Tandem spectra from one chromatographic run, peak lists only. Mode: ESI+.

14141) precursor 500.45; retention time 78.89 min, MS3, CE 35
{441.259, 100}

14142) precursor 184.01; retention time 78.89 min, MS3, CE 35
{59.980, 5}
{86.042, 100}
{124.903, 45}
{166.067, 8}

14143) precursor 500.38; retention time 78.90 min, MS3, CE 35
{441.299, 100}
{442.262, 11}

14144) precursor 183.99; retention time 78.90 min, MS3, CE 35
{60.040, 8}
{85.901, 100}
{124.944, 38}
{166.030, 8}

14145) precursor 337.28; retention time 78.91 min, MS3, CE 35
{105.053, 7}
{107.016, 21}
{109.048, 16}
{110.958, 9}
{119.007, 12}
{121.073, 20}
{123.097, 22}
{133.082, 35}
{135.057, 32}
{137.100, 20}
{138.989, 8}
{147.079, 32}
{149.021, 32}
{151.115, 19}
{161.134, 34}
{163.080, 26}
{164.970, 7}
{167.126, 7}
{173.199, 5}
{175.175, 34}
{177.195, 7}
{179.180, 7}
{189.262, 24}
{193.065, 6}
{201.116, 5}
{203.182, 14}
{207.217, 5}
{221.126, 11}
{245.339, 48}
{263.295, 100}
{301.385, 6}
{319.297, 7}

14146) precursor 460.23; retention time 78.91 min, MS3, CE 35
{191.120, 5}
{245.076, 29}
{263.245, 100}
{265.159, 8}
{295.483, 13}
{306.402, 10}
{361.997, 4}
{375.179, 5}
{417.274, 67}
{442.278, 12}

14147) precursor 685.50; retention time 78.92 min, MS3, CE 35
{235.991, 8}
{264.300, 12}
{360.674, 9}
{502.648, 46}
{626.343, 100}

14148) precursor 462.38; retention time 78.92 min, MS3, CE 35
{162.839, 5}
{180.992, 100}
{202.249, 4}
{205.378, 9}
{234.948, 17}
{308.280, 10}
{364.986, 13}
{403.050, 18}
{418.913, 18}
{444.470, 10}

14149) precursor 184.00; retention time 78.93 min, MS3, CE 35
{59.789, 8}
{85.984, 100}
{124.998, 98}
{165.776, 28}

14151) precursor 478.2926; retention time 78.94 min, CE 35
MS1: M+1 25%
{337.282, 100}
{460.296, 5}

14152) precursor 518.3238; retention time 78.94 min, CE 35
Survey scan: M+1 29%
{184.010, 81}
{185.028, 6}
{500.405, 100}
{501.445, 40}

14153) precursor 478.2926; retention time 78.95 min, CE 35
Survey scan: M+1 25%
{337.424, 32}
{338.302, 100}
{461.273, 8}

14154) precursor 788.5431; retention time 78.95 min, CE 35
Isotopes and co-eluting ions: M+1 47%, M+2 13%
{603.506, 100}

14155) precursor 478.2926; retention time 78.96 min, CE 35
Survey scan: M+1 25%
{184.014, 17}
{337.257, 26}
{338.294, 53}
{339.288, 73}
{462.375, 100}

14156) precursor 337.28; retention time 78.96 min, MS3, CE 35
{105.009, 10}
{106.997, 11}
{109.016, 26}
{111.021, 5}
{113.127, 4}
{119.002, 15}
{121.034, 22}
{122.981, 17}
{130.942, 5}
{133.050, 30}
{135.061, 16}
{136.948, 15}
{139.021, 10}
{147.020, 23}
{149.138, 28}
{151.096, 11}
{152.920, 6}
{159.049, 4}
{161.110, 48}
{163.151, 30}
{165.071, 13}
{173.123, 4}
{175.111, 38}
{177.126, 8}
{179.054, 9}
{189.091, 15}
{203.201, 14}
{221.210, 5}
{245.262, 54}
{263.270, 100}
{301.286, 6}
{319.304, 6}

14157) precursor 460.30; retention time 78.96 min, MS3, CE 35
{146.267, 12}
{173.105, 6}
{245.075, 10}
{263.179, 100}
{306.431, 29}
{307.396, 7}
{362.224, 6}
{417.105, 31}
{442.172, 14}

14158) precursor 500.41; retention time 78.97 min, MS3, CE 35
{441.269, 100}
{442.393, 22}

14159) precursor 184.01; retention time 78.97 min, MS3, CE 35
{59.967, 10}
{86.003, 100}
{124.955, 44}
{165.913, 12}

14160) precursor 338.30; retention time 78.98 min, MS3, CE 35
{104.812, 9}
{105.999, 11}
{108.959, 13}
{110.117, 15}
{119.156, 13}
{121.161, 20}
{122.153, 26}
{123.037, 11}
{123.739, 10}
{133.107, 19}
{134.282, 9}
{136.240, 15}
{137.056, 9}
{137.967, 20}
{147.191, 17}
{148.113, 13}
{150.128, 41}
{151.208, 16}
{161.098, 30}
{162.141, 35}
{163.134, 16}
{163.999, 19}
{168.226, 9}
{175.001, 31}
{176.076, 22}
{178.085, 13}
{179.078, 13}
{180.157, 12}
{189.112, 15}
{190.141, 39}
{204.054, 19}
{246.177, 62}
{263.306, 31}
{264.252, 100}
{308.352, 17}
{320.404, 22}

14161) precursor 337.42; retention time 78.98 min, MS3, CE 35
{105.146, 19}
{108.859, 26}
{110.688, 9}
{113.024, 30}
{119.066, 32}
{121.089, 48}
{121.931, 13}
{123.186, 11}
{133.024, 75}
{135.098, 56}
{137.019, 26}
{147.147, 23}
{148.226, 11}
{149.159, 93}
{149.871, 11}
{151.554, 19}
{161.241, 44}
{162.123, 8}
{163.320, 21}
{165.004, 21}
{171.289, 18}
{174.995, 17}
{177.959, 8}
{179.275, 14}
{181.301, 9}
{188.097, 13}
{189.107, 12}
{191.065, 12}
{192.837, 36}
{203.385, 21}
{219.151, 14}
{245.324, 75}
{263.431, 100}
{290.437, 11}
{291.616, 12}
{319.025, 13}

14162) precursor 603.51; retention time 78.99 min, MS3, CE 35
{175.127, 20}
{192.988, 4}
{195.257, 6}
{215.141, 8}
{217.133, 8}
{227.206, 5}
{245.354, 13}
{259.473, 5}
{263.015, 25}
{265.140, 100}
{267.550, 23}
{285.433, 6}
{303.344, 14}
{319.391, 32}
{335.747, 6}
{341.372, 14}
{389.454, 7}
{405.475, 5}
{413.349, 10}
{418.988, 9}
{431.609, 4}
{511.496, 19}
{529.549, 32}
{547.591, 6}

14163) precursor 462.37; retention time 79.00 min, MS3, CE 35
{155.046, 7}
{181.034, 100}
{246.318, 9}
{263.324, 7}
{267.353, 6}
{324.371, 5}
{390.263, 28}
{403.295, 58}
{418.976, 11}
{444.245, 7}

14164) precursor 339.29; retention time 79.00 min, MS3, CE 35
{96.705, 32}
{105.891, 24}
{108.975, 28}
{109.940, 51}
{110.867, 35}
{118.680, 27}
{120.881, 66}
{122.988, 71}
{124.102, 18}
{128.998, 16}
{132.888, 22}
{135.180, 17}
{138.070, 69}
{141.080, 26}
{145.171, 21}
{147.206, 74}
{148.038, 100}
{149.139, 18}
{153.048, 23}
{161.034, 19}
{162.194, 67}
{163.090, 44}
{163.956, 48}
{167.106, 22}
{175.044, 52}
{189.397, 36}
{190.291, 19}
{191.363, 27}
{194.057, 27}
{237.362, 24}
{245.456, 35}
{257.787, 34}
{263.477, 28}
{264.314, 58}
{265.413, 97}
{293.672, 28}

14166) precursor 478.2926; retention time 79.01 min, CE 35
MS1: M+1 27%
{337.273, 100}
{460.209, 5}

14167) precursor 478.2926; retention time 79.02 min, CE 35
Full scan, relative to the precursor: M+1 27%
{337.340, 56}
{338.265, 100}
{461.209, 6}

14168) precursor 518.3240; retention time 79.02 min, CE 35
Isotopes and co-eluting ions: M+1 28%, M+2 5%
{184.013, 83}
{185.103, 6}
{500.357, 100}
{501.396, 30}

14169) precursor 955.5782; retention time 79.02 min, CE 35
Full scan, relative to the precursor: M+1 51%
{337.336, 32}
{478.232, 100}

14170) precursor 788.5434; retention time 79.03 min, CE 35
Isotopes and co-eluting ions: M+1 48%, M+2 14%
{603.539, 100}

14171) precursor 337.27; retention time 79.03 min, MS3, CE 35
{105.045, 13}
{107.077, 15}
{109.034, 19}
{110.987, 9}
{119.037, 22}
{121.037, 22}
{122.945, 23}
{125.037, 5}
{133.035, 29}
{135.143, 22}
{137.024, 21}
{139.217, 6}
{145.092, 6}
{147.069, 34}
{149.051, 33}
{151.045, 16}
{153.133, 6}
{159.016, 8}
{161.102, 31}
{163.020, 22}
{165.139, 5}
{175.126, 40}
{177.285, 22}
{179.069, 9}
{181.263, 6}
{187.150, 5}
{189.116, 25}
{203.319, 9}
{207.198, 6}
{218.965, 5}
{220.964, 5}
{245.208, 56}
{263.213, 100}
{319.430, 13}

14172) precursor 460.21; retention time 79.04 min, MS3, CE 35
{154.935, 21}
{245.505, 63}
{259.243, 27}
{263.148, 54}
{265.250, 22}
{277.229, 11}
{278.969, 12}
{306.264, 10}
{361.523, 10}
{417.112, 100}
{442.430, 59}

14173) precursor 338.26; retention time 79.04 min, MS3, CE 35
{104.914, 25}
{106.067, 22}
{107.011, 15}
{108.952, 23}
{110.988, 24}
{119.068, 29}
{120.066, 30}
{120.806, 19}
{121.859, 30}
{123.039, 48}
{123.978, 21}
{132.952, 34}
{134.022, 55}
{135.107, 30}
{136.107, 28}
{137.059, 26}
{137.911, 19}
{147.022, 40}
{148.129, 40}
{149.066, 37}
{150.132, 35}
{152.020, 15}
{160.568, 18}
{162.250, 74}
{163.129, 27}
{164.142, 30}
{165.599, 19}
{166.201, 15}
{175.120, 59}
{176.191, 66}
{177.234, 17}
{180.305, 14}
{189.496, 43}
{246.120, 92}
{263.822, 52}
{264.432, 100}

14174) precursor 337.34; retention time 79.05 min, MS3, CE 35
{97.036, 4}
{104.898, 16}
{106.898, 15}
{108.899, 14}
{112.904, 4}
{119.048, 25}
{121.075, 25}
{123.067, 36}
{127.165, 5}
{133.063, 42}
{134.969, 27}
{136.977, 7}
{147.183, 40}
{148.967, 39}
{150.962, 14}
{161.045, 34}
{163.026, 35}
{165.041, 11}
{175.110, 21}
{176.981, 7}
{179.191, 21}
{180.994, 7}
{187.190, 7}
{189.088, 20}
{191.025, 13}
{193.070, 10}
{203.014, 11}
{220.973, 4}
{243.098, 4}
{245.086, 69}
{256.835, 7}
{263.284, 100}
{307.341, 4}
{319.781, 8}

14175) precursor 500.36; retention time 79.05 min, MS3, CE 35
{441.245, 100}
{442.251, 12}

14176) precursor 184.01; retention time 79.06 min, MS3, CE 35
{60.007, 8}
{85.937, 100}
{124.927, 58}
{165.994, 12}

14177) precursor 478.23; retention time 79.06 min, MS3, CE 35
{337.345, 100}
{459.818, 5}
{460.516, 10}

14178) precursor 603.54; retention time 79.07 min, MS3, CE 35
{177.054, 8}
{187.251, 9}
{207.218, 27}
{217.079, 21}
{221.091, 6}
{229.333, 12}
{246.988, 22}
{249.458, 18}
{251.298, 8}
{263.210, 55}
{265.246, 96}
{266.919, 15}
{267.549, 6}
{319.378, 100}
{321.219, 30}
{323.417, 14}
{335.506, 11}
{341.369, 33}
{342.212, 27}
{529.519, 63}
{547.605, 57}

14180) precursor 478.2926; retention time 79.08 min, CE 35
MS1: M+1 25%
{337.338, 26}
{338.273, 100}
{461.263, 6}

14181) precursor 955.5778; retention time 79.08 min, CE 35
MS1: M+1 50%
{337.308, 35}
{478.154, 100}

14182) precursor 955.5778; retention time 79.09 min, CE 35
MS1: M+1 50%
{337.304, 33}
{338.348, 9}
{478.156, 100}
{479.213, 23}

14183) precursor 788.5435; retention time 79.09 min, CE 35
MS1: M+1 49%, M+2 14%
{603.545, 100}

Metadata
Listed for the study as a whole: food metagenome, blank sample
Instrument: LTQ-FT (Thermo Fisher Scientific)
Sample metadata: food: Bread; organism: food metagenome
Title: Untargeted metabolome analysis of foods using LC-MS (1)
